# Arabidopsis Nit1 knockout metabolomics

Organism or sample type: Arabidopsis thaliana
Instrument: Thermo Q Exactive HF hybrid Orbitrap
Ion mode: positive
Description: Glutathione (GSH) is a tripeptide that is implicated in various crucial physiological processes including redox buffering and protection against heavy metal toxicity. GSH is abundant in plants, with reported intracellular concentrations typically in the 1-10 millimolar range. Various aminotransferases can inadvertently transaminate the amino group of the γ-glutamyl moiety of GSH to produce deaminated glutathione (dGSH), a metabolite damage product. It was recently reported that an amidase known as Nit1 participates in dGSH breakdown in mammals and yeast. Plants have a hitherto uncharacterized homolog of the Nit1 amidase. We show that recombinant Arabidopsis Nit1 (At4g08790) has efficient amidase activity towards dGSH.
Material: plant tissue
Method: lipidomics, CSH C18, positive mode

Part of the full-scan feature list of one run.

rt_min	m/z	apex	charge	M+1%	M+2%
4.49	214.0778	1.2e6	-	-	-
4.49	881.5238	8.3e5	1	79	-
4.49	585.4521	7.1e5	1	48	-
4.49	543.4930	5.1e5	1	57	-
4.50	424.7941	2.2e6	2	53	-
4.50	906.6174	1.3e6	1	59	16
4.50	214.1056	5.5e5	-	-	-
4.52	397.3471	2.3e6	1	30	-
4.52	970.6488	8.9e5	1	71	-
4.52	191.1326	5.5e5	-	-	-
4.52	816.6513	5.2e5	1	73	-
4.52	143.8733	5.1e5	-	-	-
4.52	769.5007	4.4e6	1	44	-
4.52	784.5558	3.9e6	1	45	13
4.52	786.5045	1.8e6	1	68	-
4.52	812.5812	1.7e6	1	42	-
4.52	444.4203	1.1e6	1	35	-
4.52	806.5781	9.7e5	1	52	26
4.52	406.7942	7.4e5	2	39	-
4.52	409.3832	7.4e5	1	17	-
4.52	834.6226	5.3e5	-	-	-
4.53	878.5771	5.0e6	1	47	16
4.53	700.4929	2.4e6	1	41	-
4.53	861.5504	2.1e6	1	49	-
4.53	429.3734	1.5e6	1	34	-
4.53	938.5936	1.1e6	-	-	-
4.53	734.5799	9.8e5	1	60	-
4.53	909.5005	7.9e5	-	-	-
4.53	445.3679	7.9e5	1	44	-
4.53	159.0113	5.4e5	-	-	-
4.54	718.5397	1.4e6	1	42	-
4.54	131.1625	1.3e6	-	-	-
4.54	417.3372	1.0e6	1	35	-
4.54	403.7707	8.0e5	2	72	-
4.54	774.5634	7.5e5	1	67	-
4.54	807.5368	5.6e5	-	-	-
4.54	159.0305	7.4e5	-	-	-
4.54	307.2273	5.3e5	-	-	-
4.55	217.0889	9.7e5	-	-	-
4.56	778.5377	5.5e6	1	44	-
4.56	337.2741	3.7e6	1	19	-
4.56	571.4724	3.7e6	1	40	-
4.56	563.4678	2.7e6	1	35	-
4.56	309.2427	2.6e6	-	-	-
4.56	192.1371	1.9e6	-	-	-
4.56	192.1426	1.3e6	-	-	-
4.56	192.3880	9.6e5	-	-	-
4.56	751.5353	8.3e5	-	-	-
4.57	189.6366	2.7e6	-	-	-
4.57	311.2586	1.8e6	-	-	-
4.57	192.3933	6.4e5	-	-	-
4.57	184.0736	4.5e6	-	-	-
4.57	124.9999	8.4e5	-	-	-
4.60	233.4049	1.4e6	-	-	-
4.60	195.8956	5.5e6	-	-	-
4.60	313.2741	5.0e6	1	32	-
4.60	573.4883	4.0e6	1	47	-
4.60	233.1535	2.7e6	-	-	-
4.60	304.2141	1.9e6	-	-	-
4.60	233.1608	1.6e6	-	-	-
4.60	783.1792	8.0e5	-	-	-
4.60	233.4114	7.0e5	-	-	-
4.61	786.5296	3.5e6	-	-	-
4.61	782.9715	1.1e6	-	-	-
4.62	937.5869	2.9e6	1	65	-
4.63	804.5532	4.4e6	1	40	-
4.63	787.5315	2.2e6	-	-	-
4.63	589.5192	1.1e6	-	-	-
4.63	892.5669	8.7e5	-	-	-
4.64	750.5650	1.5e6	1	47	-
4.64	214.0780	1.3e6	-	-	-
4.64	570.5102	4.3e6	1	45	-
4.64	826.5957	3.2e6	1	44	-
4.64	806.5330	2.5e6	1	53	-
4.64	413.8020	2.3e6	2	55	-
4.64	963.6042	2.0e6	1	50	-
4.64	618.5151	1.8e6	-	-	-
4.64	339.2901	1.1e6	-	-	-
4.66	777.5536	2.1e6	1	56	-
4.66	198.6470	4.1e6	-	-	-
4.66	198.8918	3.1e6	-	-	-
4.66	198.8977	2.1e6	-	-	-
4.66	137.3728	1.1e6	-	-	-
4.66	184.6290	9.9e5	-	-	-
4.66	216.0956	8.7e5	-	-	-
4.66	153.8720	6.3e5	-	-	-
4.67	821.5893	2.2e6	-	-	-
4.67	137.3695	1.6e6	-	-	-
4.67	864.6574	7.5e5	-	-	-
4.67	184.6338	6.5e5	-	-	-
4.67	137.6205	5.3e5	-	-	-
4.68	743.4850	1.7e6	1	49	-
4.68	186.1353	9.9e5	-	-	-
4.68	214.0758	9.5e5	-	-	-
4.68	179.1388	8.8e5	-	-	-
4.68	186.1404	6.3e5	-	-	-
4.68	852.6100	5.7e5	-	-	-
4.68	815.5065	5.4e5	-	-	-
4.69	179.1435	6.1e5	-	-	-
4.70	214.0993	9.7e5	-	-	-
4.70	790.5604	8.1e5	-	-	-
4.70	601.5202	6.2e5	-	-	-
4.70	187.0619	5.3e5	-	-	-
4.70	698.5006	5.5e6	1	48	14
4.70	920.5611	6.0e5	-	-	-
4.71	736.4914	1.6e6	1	38	-
4.71	920.6308	6.5e5	1	76	-
4.71	770.5034	5.1e5	-	-	-
4.71	159.0305	8.3e5	-	-	-
4.71	160.0230	5.3e5	-	-	-
4.73	573.4880	4.2e6	1	41	-
4.73	178.6287	4.0e6	-	-	-
4.73	178.8743	2.4e6	-	-	-
4.73	178.8794	1.6e6	-	-	-
4.73	864.6214	1.5e6	1	50	-
4.73	769.5008	1.4e6	-	-	-
4.73	191.1327	1.0e6	-	-	-
4.73	944.6474	9.2e5	-	-	-
4.73	143.8733	8.5e5	-	-	-
4.73	202.1430	7.9e5	-	-	-
4.73	793.5725	7.3e5	-	-	-
4.73	191.1379	6.7e5	-	-	-
4.73	143.8767	6.2e5	-	-	-
4.73	714.1585	5.4e5	-	-	-
4.75	185.1275	3.9e6	-	-	-
4.75	185.1329	2.6e6	-	-	-
4.75	754.5392	2.5e6	1	55	-
4.75	599.5037	2.3e6	1	43	-
4.75	185.3783	1.9e6	-	-	-
4.75	185.3836	1.2e6	-	-	-
4.76	569.4362	3.4e6	1	45	7
4.76	706.5392	1.7e6	1	41	-
4.76	837.5499	1.2e6	-	-	-
4.76	798.5656	5.7e5	-	-	-
4.76	577.5198	3.8e6	1	38	5
4.76	854.5765	2.7e6	1	42	-
4.76	860.6030	1.1e6	1	38	-
4.76	643.5294	8.2e5	1	61	-
4.77	762.5050	2.6e6	1	50	-
4.77	989.6187	2.4e6	1	65	20
4.77	704.5193	1.1e6	1	45	-
4.77	738.5560	5.3e5	-	-	-
4.78	641.5149	2.4e6	1	38	-
4.78	217.0889	8.4e5	-	-	-
4.78	937.5885	6.5e5	1	58	-
4.78	848.6251	5.0e5	-	-	-
4.78	838.5558	7.5e5	1	41	-
4.78	461.3633	5.7e5	1	33	-
4.79	923.5166	1.7e6	1	73	46
4.79	206.0896	7.5e5	-	-	-
4.80	760.5949	1.7e6	1	55	13
4.80	156.1134	8.9e5	-	-	-
4.80	324.2174	3.2e6	1	20	-
4.80	909.5391	2.1e6	1	79	28
4.80	673.4817	2.1e6	1	39	10
4.80	903.5644	1.9e6	1	57	18
4.80	887.5701	1.4e6	1	82	26
4.80	713.4962	5.7e5	-	-	-
4.80	892.6083	5.4e5	1	55	-
4.81	787.5339	4.2e6	1	55	15
4.81	695.4639	2.0e6	1	51	-
4.81	236.1679	1.6e6	-	-	-
4.81	773.5189	1.3e6	1	61	15
4.81	301.1412	1.1e6	1	21	-
4.81	395.3679	9.9e5	1	33	-
4.81	436.3427	8.0e5	1	41	-
4.81	603.5005	6.3e5	-	-	-
4.81	478.3901	5.8e5	-	-	-
4.81	824.5810	5.4e5	-	-	-
4.81	769.4887	5.2e5	-	-	-
4.81	881.5958	5.1e5	-	-	-
4.82	905.5076	4.1e6	1	72	39
4.82	864.5888	2.1e6	-	-	-
4.82	722.5556	1.9e6	1	43	-
4.82	392.2882	1.8e6	1	13	-
4.82	603.5356	1.3e6	1	43	-
4.82	366.2644	1.1e6	-	-	-
4.82	281.1654	6.3e5	-	-	-
4.82	885.5477	5.3e5	-	-	-
4.83	200.0740	6.9e5	-	-	-
4.83	724.4900	5.2e5	-	-	-
4.83	187.0578	5.0e5	-	-	-
4.83	233.1125	6.1e5	-	-	-
4.83	350.2548	5.6e5	-	-	-
4.84	883.5386	1.9e6	1	62	-
4.84	749.5184	1.5e6	1	45	6
4.84	865.5915	1.1e6	1	34	-
4.84	300.1450	9.8e5	-	-	-
4.84	183.1353	9.3e5	-	-	-
4.84	187.0619	7.1e5	-	-	-
4.84	810.5635	6.5e5	1	34	-
4.84	183.1406	6.4e5	-	-	-
4.84	242.1210	6.0e5	-	-	-
4.84	209.0811	5.9e5	-	-	-
4.84	761.5184	5.3e5	1	51	-
4.84	160.0759	5.2e5	-	-	-
4.85	723.5188	5.5e6	1	37	10
4.85	745.5006	3.9e6	1	45	10
4.85	744.5621	3.2e6	1	46	13
4.85	747.6087	1.9e6	1	62	-
